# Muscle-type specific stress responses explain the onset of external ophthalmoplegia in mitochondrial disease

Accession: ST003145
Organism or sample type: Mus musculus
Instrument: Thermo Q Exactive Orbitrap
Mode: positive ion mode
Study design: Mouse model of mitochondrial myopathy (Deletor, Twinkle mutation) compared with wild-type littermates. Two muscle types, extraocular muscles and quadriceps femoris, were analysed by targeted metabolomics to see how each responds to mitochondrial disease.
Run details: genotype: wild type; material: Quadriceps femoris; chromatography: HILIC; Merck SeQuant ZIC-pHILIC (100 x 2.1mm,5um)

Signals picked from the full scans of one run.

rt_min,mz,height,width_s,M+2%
1.73,708.511,2.1e5,8,-
1.73,320.700,2.0e5,5,-
1.73,426.321,1.8e5,7,-
1.73,666.368,1.8e5,7,-
1.73,267.985,1.8e5,7,-
1.73,370.233,1.7e5,6,-
1.73,290.992,1.4e5,6,-
1.75,351.243,1.6e6,8,-
1.75,540.426,1.5e6,14,-
1.75,389.254,1.4e6,8,-
1.75,294.861,1.4e6,7,-
1.75,334.730,7.5e5,8,-
1.75,263.684,7.4e5,6,-
1.75,362.298,6.5e5,8,-
1.75,434.780,6.2e5,11,-
1.75,433.781,5.5e5,8,-
1.75,434.032,4.8e5,11,-
1.75,332.872,4.4e5,7,-
1.75,405.273,4.0e5,9,-
1.75,347.226,4.0e5,8,-
1.75,290.591,4.0e5,8,-
1.75,347.628,3.6e5,6,-
1.75,391.494,3.5e5,7,-
1.75,263.935,3.2e5,9,-
1.75,391.745,2.5e5,6,-
1.75,765.251,2.5e5,5,-
1.75,656.809,2.3e5,9,-
1.75,404.263,2.3e5,7,-
1.75,324.821,2.1e5,8,-
1.75,521.658,1.9e5,7,-
1.75,416.758,1.9e5,9,-
1.75,336.720,1.6e5,6,-
1.75,376.816,1.4e5,6,-
1.77,363.237,1.2e6,8,-
1.77,357.214,9.5e5,8,-
1.77,256.850,9.3e5,9,-
1.77,743.269,7.5e5,10,-
1.77,654.389,5.3e5,13,-
1.77,391.780,3.6e5,14,-
1.77,324.621,3.3e5,8,-
1.77,403.862,2.1e5,8,-
1.77,699.279,2.0e5,8,-
1.77,393.755,1.9e5,7,-
1.77,73.253,1.6e5,7,-
1.77,487.262,1.3e5,5,-
1.78,375.250,2.4e5,8,-
1.78,522.061,1.8e5,8,-
1.78,601.688,1.6e5,6,-
1.78,427.378,1.6e5,9,-
1.78,369.235,1.4e5,5,-
1.80,72.702,2.6e6,12,-
1.80,714.468,2.4e6,12,12
1.80,680.480,2.3e6,10,14
1.80,441.788,2.1e6,13,-
1.80,700.313,1.5e6,12,12
1.80,801.552,1.2e6,13,23
1.80,483.647,1.1e6,9,-
1.80,72.701,9.8e5,12,-
1.80,72.814,8.6e5,12,-
1.80,445.636,8.3e5,13,-
1.80,663.453,7.2e5,8,-
1.80,621.310,5.5e5,10,-
1.80,498.804,4.5e5,10,-
1.80,405.524,4.4e5,9,-
1.80,583.377,4.2e5,10,-
1.80,654.834,3.6e5,7,-
1.80,425.775,3.0e5,7,-
1.80,719.423,2.9e5,12,-
1.80,405.775,2.5e5,11,-
1.80,610.184,2.1e5,7,-
1.80,332.185,2.0e5,11,-
1.80,163.581,2.0e5,8,-
1.80,70.810,1.9e5,8,-
1.80,493.804,1.6e5,6,-
1.80,504.827,1.5e5,11,-
1.80,659.788,1.5e5,5,-
1.82,618.347,1.1e6,9,-
1.82,526.361,7.1e5,9,-
1.82,462.147,5.1e5,10,-
1.82,468.441,4.8e5,13,-
1.82,404.283,4.3e5,13,-
1.82,507.295,3.3e5,7,-
1.82,355.321,3.3e5,10,-
1.82,370.269,3.0e5,13,-
1.82,469.284,2.9e5,6,-
1.82,540.028,2.7e5,8,-
1.82,421.309,2.6e5,9,-
1.82,578.039,2.0e5,10,-
1.82,416.373,2.0e5,10,-
1.82,655.392,1.8e5,8,-
1.82,511.304,1.7e5,8,-
1.84,506.254,2.2e6,15,-
1.84,329.243,2.1e6,14,-
1.84,440.410,9.3e5,17,-
1.84,366.373,5.6e5,21,-
1.84,410.277,4.2e5,15,-
1.84,469.176,3.3e5,12,-
1.84,426.264,2.0e5,12,-
1.84,642.436,1.6e5,9,-
1.86,384.772,2.6e6,16,-
1.86,489.227,9.4e5,14,-
1.86,438.379,6.3e5,16,-
1.86,354.337,5.6e5,17,-
1.86,391.284,4.9e5,13,-
1.86,449.149,4.8e5,15,-
1.86,730.463,3.2e5,10,-
1.86,446.348,3.1e5,12,-
1.86,467.278,2.1e5,9,-
1.86,533.285,2.0e5,9,-
1.88,599.390,2.8e6,15,11
1.88,430.244,1.1e6,17,-
1.88,522.238,1.0e6,14,-
1.88,342.238,8.9e5,13,-
1.88,450.379,8.7e5,13,-
1.88,353.324,6.9e5,17,-
1.88,455.334,6.7e5,13,-
1.88,444.332,6.5e5,13,-
1.88,482.405,5.8e5,19,-
1.88,636.592,4.9e5,13,-
1.88,394.353,4.9e5,21,-
1.88,352.217,4.7e5,20,-
1.88,526.431,4.4e5,15,-
1.88,337.274,4.3e5,13,-
1.88,570.457,4.0e5,10,-
1.88,526.313,3.8e5,14,-
1.88,439.246,3.7e5,14,-
1.88,507.271,3.5e5,6,-
1.88,349.272,3.5e5,13,-
1.88,468.390,3.3e5,13,-
1.88,579.433,3.2e5,8,-
1.88,614.484,3.2e5,8,-
1.88,718.631,3.1e5,10,-
1.88,659.519,3.1e5,10,-
1.88,542.207,3.0e5,12,-
1.88,512.415,2.4e5,13,-
1.88,75.074,2.1e5,6,-
1.88,430.389,2.1e5,10,-
1.88,510.318,2.1e5,8,-
1.90,360.324,2.5e6,16,-
1.90,105.042,1.8e6,29,-
1.90,390.312,1.6e6,14,40
1.90,434.290,1.4e6,17,-
1.90,466.175,1.4e6,14,-
1.90,253.253,1.4e6,13,-
1.90,327.289,1.1e6,16,-
1.90,309.242,8.7e5,17,-
1.90,345.237,8.2e5,15,-
1.90,585.375,7.7e5,13,-
1.90,344.316,7.4e5,19,-
1.90,485.288,7.1e5,12,-
1.90,245.226,6.1e5,8,-
1.90,341.205,4.9e5,19,-
1.90,358.295,4.5e5,12,-
1.90,374.302,4.5e5,8,-
1.90,303.232,4.3e5,27,-
1.90,314.277,3.8e5,12,-
1.90,531.270,3.7e5,12,-
1.90,471.131,3.6e5,9,-
1.90,249.221,3.0e5,7,-
1.90,315.227,3.0e5,12,-
1.90,415.342,2.9e5,9,-
1.90,673.660,2.6e5,5,-
1.90,181.159,1.9e5,5,-
1.92,343.222,1.4e6,14,-
1.92,319.225,9.0e5,14,-
1.92,285.242,8.3e5,14,-
1.92,334.310,7.6e5,19,-
1.92,283.263,6.8e5,14,-
1.92,219.174,6.6e5,33,-
1.92,330.300,6.5e5,15,-
1.92,355.284,6.4e5,13,-
1.92,395.277,6.2e5,16,-
1.92,408.279,6.0e5,16,-
1.92,341.305,5.4e5,17,-
1.92,203.143,5.4e5,27,-
1.92,396.332,5.0e5,14,-
1.92,345.264,4.8e5,15,-
1.92,325.140,4.7e5,16,-
1.92,421.258,4.0e5,14,-
1.92,424.363,3.6e5,14,-
1.92,149.023,3.4e5,19,-
1.92,408.308,3.3e5,9,-
1.92,328.284,3.2e5,12,-
1.92,369.244,3.2e5,8,-
1.92,341.269,3.0e5,13,-
1.92,325.274,3.0e5,9,-
1.92,364.248,2.9e5,12,-
1.92,499.374,2.9e5,10,-
1.92,482.324,2.8e5,9,-
1.92,353.353,2.7e5,12,-
1.92,528.410,2.4e5,10,-
1.92,386.326,2.3e5,10,-
1.92,57.070,2.2e5,10,-
1.92,458.311,2.2e5,8,-
1.94,352.321,2.8e6,15,-
1.94,348.311,2.7e6,15,13
1.94,310.310,2.3e6,16,-
1.94,459.247,1.7e6,17,-
1.94,314.269,1.7e6,16,-
1.94,376.342,1.7e6,19,-
